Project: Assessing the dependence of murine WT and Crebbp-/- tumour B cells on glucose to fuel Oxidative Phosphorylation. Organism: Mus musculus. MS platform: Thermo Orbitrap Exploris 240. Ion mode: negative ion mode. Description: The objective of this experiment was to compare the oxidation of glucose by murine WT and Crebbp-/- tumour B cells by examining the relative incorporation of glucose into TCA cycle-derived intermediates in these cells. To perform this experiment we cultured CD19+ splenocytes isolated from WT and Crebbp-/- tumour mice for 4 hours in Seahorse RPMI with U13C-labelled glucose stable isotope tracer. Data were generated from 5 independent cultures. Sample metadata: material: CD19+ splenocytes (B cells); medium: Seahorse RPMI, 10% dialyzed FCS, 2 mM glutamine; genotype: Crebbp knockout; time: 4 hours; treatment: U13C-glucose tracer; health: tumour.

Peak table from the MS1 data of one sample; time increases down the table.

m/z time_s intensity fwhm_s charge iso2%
355.266 83 1.3e5 14 - -
831.595 83 1.2e5 16 - -
241.056 83 1.2e5 7 - -
181.054 83 1.1e5 6 - -
356.281 83 1.1e5 7 - -
88.061 83 7.5e4 16 - -
823.581 84 6.2e5 20 - -
751.550 84 5.7e5 23 - -
715.609 84 3.8e5 13 1 -
256.228 84 3.6e5 13 - -
140.025 84 3.4e5 46 - -
373.296 84 2.8e5 10 - -
390.286 84 2.8e5 13 - -
385.179 84 2.7e5 9 - -
599.321 84 2.3e5 13 - -
719.534 84 1.7e5 14 - -
240.059 84 1.6e5 12 - -
239.129 84 1.1e5 11 - -
552.273 84 1.1e5 7 - -
224.057 84 9.6e4 11 - -
659.547 85 4.7e5 10 - -
726.544 85 2.5e5 21 1 -
375.275 85 2.4e5 13 - -
372.275 85 2.1e5 8 - -
376.315 85 2.0e5 14 - -
165.058 85 1.8e5 19 - -
524.299 85 1.7e5 10 - -
201.123 85 1.5e5 14 - -
362.267 85 1.4e5 6 - -
71.067 85 1.4e5 7 - -
355.168 85 1.3e5 14 - -
524.278 85 1.3e5 6 - -
481.750 85 1.1e5 12 - -
418.325 85 1.1e5 10 - -
219.103 85 1.1e5 9 - -
461.160 85 9.8e4 31 - -
255.244 86 6.9e5 15 - -
365.246 86 4.5e5 14 - -
171.139 86 4.3e5 9 - -
199.134 86 1.5e5 16 - -
778.557 86 1.2e5 5 - -
396.278 86 1.0e5 12 - -
480.310 87 6.0e5 10 1 -
233.155 87 2.6e5 13 - -
832.607 87 1.6e5 21 - -
765.567 87 1.5e5 16 - -
367.243 87 1.2e5 15 - -
239.096 87 1.2e5 7 - -
325.156 87 1.0e5 29 - -
211.134 87 9.7e4 10 - -
249.080 87 9.7e4 6 - -
298.047 87 8.9e4 24 - -
189.132 87 8.7e4 8 - -
126.965 87 5.6e4 18 - -
464.315 88 3.0e5 11 1 -
848.600 88 2.7e5 19 - -
722.599 88 2.4e5 15 - -
481.247 88 2.0e5 6 - -
468.238 88 1.8e5 9 - -
874.674 88 1.7e5 18 - -
226.987 88 8.9e4 29 - -
237.080 88 8.7e4 12 - -
452.278 89 4.8e5 9 1 -
436.283 89 2.7e5 9 1 -
871.654 89 2.4e5 17 - -
460.328 89 2.0e5 9 - -
167.038 89 1.8e5 8 - -
580.326 89 1.0e5 6 - -
409.236 90 7.1e5 10 1 -
582.341 90 6.4e5 10 1 -
143.108 90 3.4e5 6 - -
185.118 90 2.9e5 7 - -
242.176 90 2.5e5 4 - -
435.252 90 1.9e5 9 - -
115.040 90 1.9e5 40 - -
149.010 90 1.8e5 6 - -
166.040 90 1.7e5 9 - -
874.600 90 1.4e5 7 - -
568.362 90 1.3e5 7 - -
221.155 90 1.1e5 21 - -
225.080 90 1.1e5 6 - -
494.325 90 1.1e5 6 - -
239.093 90 9.7e4 18 - -
283.240 90 8.6e4 6 - -
570.341 91 6.1e5 8 - -
437.267 91 5.7e5 11 1 -
797.566 91 4.3e5 20 - -
482.254 91 4.2e5 14 2 -
99.045 91 1.2e5 18 - -
540.331 91 1.2e5 7 - -
478.294 91 1.1e5 9 - -
463.283 91 1.0e5 9 - -
254.103 91 9.3e4 14 - -
229.108 91 6.5e4 17 - -
542.346 92 3.3e5 7 1 -
438.299 92 2.3e5 8 1 -
386.182 92 2.1e5 9 - -
129.092 92 1.6e5 7 - -
542.310 92 1.3e5 6 - -
194.119 92 1.1e5 8 - -
570.378 92 9.2e4 8 - -
457.298 92 7.1e4 9 - -
135.045 92 6.7e4 17 - -
330.171 92 5.8e4 6 - -
105.038 92 1.9e5 13 - -
559.335 92 1.8e5 9 - -
307.166 92 1.3e5 16 - -
872.658 92 9.9e4 17 - -
239.112 92 9.6e4 8 - -
169.087 92 7.9e4 14 - -
522.357 92 7.3e4 7 - -
240.143 92 6.1e4 7 - -
269.103 93 1.6e5 7 - -
189.140 93 1.1e5 9 - -
260.129 93 1.1e5 10 - -
129.056 94 6.8e5 5 - -
115.076 94 5.8e5 4 - -
101.061 94 3.6e5 5 - -
241.144 94 3.0e5 4 - -
503.207 94 2.6e5 4 - -
224.093 94 2.5e5 4 - -
213.077 94 2.3e5 6 - -
157.087 94 1.9e5 7 - -
225.077 94 1.6e5 4 - -
241.072 94 1.6e5 13 - -
170.082 94 1.6e5 5 - -
143.071 94 1.5e5 6 - -
197.082 94 1.2e5 13 - -
241.108 94 1.2e5 7 - -
127.076 94 1.2e5 20 - -
201.113 94 9.6e4 6 - -
297.134 94 9.3e4 4 - -
227.129 94 7.8e4 8 - -
155.071 94 6.5e4 7 - -
223.109 94 6.0e4 6 - -
184.080 95 3.9e5 5 - -
311.114 95 3.8e5 7 - -
171.066 95 3.5e5 21 - -
296.114 95 3.2e5 4 - -
173.046 95 2.8e5 15 - -
226.109 95 2.8e5 6 - -
199.098 95 2.5e5 11 - -
227.092 95 2.3e5 15 - -
215.092 95 2.2e5 16 - -
187.097 95 2.0e5 6 - -
209.045 95 1.8e5 5 - -
185.046 95 1.7e5 11 - -
513.359 95 1.5e5 4 - -
199.061 95 1.5e5 7 - -
156.067 95 1.4e5 6 - -
259.082 95 8.8e4 5 - -
313.129 95 8.7e4 5 - -
499.345 95 8.6e4 7 - -
283.032 95 8.0e4 14 - -
277.108 95 7.8e4 4 - -
299.114 95 7.3e4 6 - -
245.103 95 7.3e4 6 - -
257.103 95 6.7e4 13 - -
522.201 95 6.0e4 6 - -
519.202 95 5.8e4 12 - -
328.140 95 5.3e4 7 - -
394.170 96 3.4e5 13 1 23
244.119 96 2.9e5 10 - -
201.077 96 2.9e5 8 - -
157.051 96 2.6e5 21 - -
229.072 96 2.2e5 12 - -
282.098 96 1.9e5 6 - -
205.064 96 1.7e5 8 - -
329.124 96 1.2e5 11 - -
242.103 96 1.1e5 15 - -
389.154 96 1.1e5 5 - -
188.093 96 1.1e5 18 - -
326.125 96 9.6e4 6 - -
216.088 96 9.1e4 10 - -
271.119 96 9.1e4 5 - -
146.025 96 8.7e4 300 - -
173.082 96 8.6e4 8 - -
97.041 96 8.5e4 6 - -
383.182 96 8.1e4 5 - -
181.070 96 7.4e4 6 - -
169.051 96 6.3e4 19 - -
175.061 96 5.9e4 14 - -
184.062 97 4.0e5 18 1 -
187.061 97 2.7e5 13 - -
215.056 97 2.4e5 17 - -
102.056 97 2.1e5 30 - -
91.040 97 2.0e5 43 - -
136.991 97 1.4e5 18 - -
100.986 97 1.1e5 49 - -
113.061 97 7.0e4 24 - -
127.015 97 6.9e4 7 - -
353.188 97 6.4e4 5 - -
303.233 97 4.6e4 28 - -
605.258 97 4.4e4 22 - -
243.087 98 2.6e5 14 - -
207.066 98 1.7e5 9 - -
82.961 98 9.6e4 22 - -
122.025 98 6.7e4 41 - -
172.062 98 5.5e4 13 - -
182.046 98 5.2e4 11 - -
